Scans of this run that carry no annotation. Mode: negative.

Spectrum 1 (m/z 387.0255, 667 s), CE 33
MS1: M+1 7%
[{59.0140, 24} | {133.1198, 3} | {141.0171, 32} | {201.0708, 24} | {202.0788, 100} | {203.0870, 52} | {223.0205, 9} | {305.0258, 7}]

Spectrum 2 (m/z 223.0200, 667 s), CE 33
[{59.0138, 26} | {80.9168, 5} | {141.0170, 24} | {180.0582, 3} | {199.8918, 3} | {201.0718, 24} | {202.0788, 100} | {203.0869, 56}]

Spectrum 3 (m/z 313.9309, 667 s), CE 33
[{61.0557, 3} | {61.9884, 100} | {196.1837, 3} | {201.0715, 18} | {202.0788, 79} | {203.0868, 43}]

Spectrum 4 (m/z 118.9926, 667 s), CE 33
[{60.9752, 6} | {61.9884, 4} | {65.0147, 4} | {66.0098, 15} | {76.9700, 100} | {92.0126, 8} | {92.0254, 4} | {93.0204, 3} | {94.9806, 23} | {101.0064, 10} | {117.0010, 5} | {118.9937, 22}]

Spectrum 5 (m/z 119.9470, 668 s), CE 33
[{61.9885, 34} | {66.0098, 16} | {93.0207, 100} | {119.9465, 7}]

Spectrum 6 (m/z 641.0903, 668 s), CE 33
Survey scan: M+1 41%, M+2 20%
[{52.9297, 4} | {74.9910, 5} | {94.9969, 19} | {96.1310, 4} | {96.9923, 4} | {105.0180, 7} | {155.0156, 5} | {173.0249, 8} | {190.0767, 4} | {201.0705, 25} | {202.0788, 100} | {202.1033, 6} | {203.0865, 56} | {355.7602, 4} | {391.2791, 4} | {543.0562, 39} | {641.0886, 5}]

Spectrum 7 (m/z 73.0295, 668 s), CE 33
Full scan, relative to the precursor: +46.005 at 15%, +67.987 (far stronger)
[{51.0839, 3} | {55.7498, 3} | {73.0295, 100}]

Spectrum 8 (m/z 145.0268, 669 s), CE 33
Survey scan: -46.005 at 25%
[{66.0101, 31} | {101.0615, 14} | {130.8930, 13} | {145.0266, 100}]

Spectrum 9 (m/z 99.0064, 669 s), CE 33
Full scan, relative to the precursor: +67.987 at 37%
[{59.0139, 100} | {99.0079, 9}]

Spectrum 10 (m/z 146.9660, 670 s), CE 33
[{61.9884, 100} | {146.9660, 13}]

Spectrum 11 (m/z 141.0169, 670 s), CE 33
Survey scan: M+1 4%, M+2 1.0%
[{59.0139, 100} | {141.0172, 9}]

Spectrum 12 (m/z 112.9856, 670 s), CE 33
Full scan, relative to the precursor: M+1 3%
[{68.9958, 100} | {112.9858, 31}]

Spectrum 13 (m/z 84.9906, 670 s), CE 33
[{57.9934, 6} | {63.9106, 2} | {84.9906, 100}]

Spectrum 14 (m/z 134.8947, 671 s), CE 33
[{65.0148, 2} | {66.0099, 25} | {78.0680, 2} | {92.0256, 2} | {93.0142, 2} | {93.0208, 12} | {99.9263, 2} | {108.0317, 14} | {134.8949, 100}]

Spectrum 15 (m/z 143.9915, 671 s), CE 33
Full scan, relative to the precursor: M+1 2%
[{61.9884, 100} | {99.9258, 3} | {117.0212, 3} | {124.9599, 2} | {143.9917, 2}]

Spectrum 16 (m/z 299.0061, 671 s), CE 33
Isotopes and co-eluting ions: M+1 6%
[{57.9271, 8} | {59.0137, 49} | {60.0241, 9} | {77.0995, 7} | {169.9856, 10} | {174.9917, 16} | {200.9550, 18} | {201.0697, 14} | {202.0788, 73} | {203.0869, 40} | {217.0029, 100}]

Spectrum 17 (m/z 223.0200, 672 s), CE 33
[{59.0138, 22} | {78.9189, 5} | {141.0167, 21} | {201.0709, 25} | {202.0788, 100} | {203.0869, 58}]

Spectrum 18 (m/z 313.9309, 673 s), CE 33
[{61.9883, 95} | {201.0714, 29} | {202.0788, 100} | {203.0865, 54} | {232.9240, 3} | {272.1883, 3}]

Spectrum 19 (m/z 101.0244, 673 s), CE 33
[{57.0346, 100} | {101.0243, 50}]

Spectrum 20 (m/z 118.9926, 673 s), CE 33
[{60.9752, 10} | {61.9885, 3} | {66.0096, 14} | {76.9701, 100} | {92.0129, 7} | {93.0208, 4} | {94.9807, 19} | {101.0066, 14} | {117.0014, 5} | {118.9936, 24}]

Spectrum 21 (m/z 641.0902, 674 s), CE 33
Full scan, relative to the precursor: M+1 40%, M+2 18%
[{86.0847, 3} | {94.9969, 17} | {96.9929, 5} | {173.0256, 6} | {201.0716, 21} | {202.0546, 4} | {202.0788, 100} | {203.0867, 55} | {367.3131, 3} | {473.3230, 3} | {543.0566, 32} | {625.0612, 3} | {641.0933, 8}]

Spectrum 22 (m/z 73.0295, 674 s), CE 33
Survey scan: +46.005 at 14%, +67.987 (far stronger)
[{72.8332, 2} | {72.9933, 20} | {73.0295, 100}]

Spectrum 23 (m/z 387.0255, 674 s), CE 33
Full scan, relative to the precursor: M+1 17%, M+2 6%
[{59.0139, 34} | {99.9537, 5} | {141.0170, 41} | {201.0709, 25} | {202.0788, 100} | {203.0859, 54} | {213.2281, 4} | {223.0189, 11} | {305.0233, 8}]

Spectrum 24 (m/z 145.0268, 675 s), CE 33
[{61.9886, 5} | {66.0098, 16} | {97.0331, 4} | {117.0196, 6} | {145.0271, 100}]

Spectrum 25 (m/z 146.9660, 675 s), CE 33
[{61.9884, 100} | {146.9661, 12}]

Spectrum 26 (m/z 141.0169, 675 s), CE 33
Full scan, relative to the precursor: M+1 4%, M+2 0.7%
[{59.0138, 100} | {141.0170, 10}]

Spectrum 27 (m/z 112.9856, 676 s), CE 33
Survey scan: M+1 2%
[{68.9958, 100} | {112.9857, 28}]

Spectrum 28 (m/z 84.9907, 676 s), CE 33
[{57.9936, 5} | {58.9398, 2} | {84.9907, 100}]

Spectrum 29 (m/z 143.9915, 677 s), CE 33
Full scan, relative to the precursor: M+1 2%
[{61.9884, 100} | {71.9741, 2} | {99.9259, 3} | {117.0205, 2}]

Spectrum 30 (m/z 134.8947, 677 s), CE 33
[{66.0097, 26} | {75.0087, 2} | {92.0261, 4} | {93.0206, 14} | {99.9258, 3} | {108.0315, 19} | {134.8947, 100}]

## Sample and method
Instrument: Thermo Orbitrap Exploris 120
Run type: pooled QC
This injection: material: Colon; chromatography: HILIC; ACQUITY UPLC BEH Amide (150 x 2.1 mm, 1.7 μm)
Title: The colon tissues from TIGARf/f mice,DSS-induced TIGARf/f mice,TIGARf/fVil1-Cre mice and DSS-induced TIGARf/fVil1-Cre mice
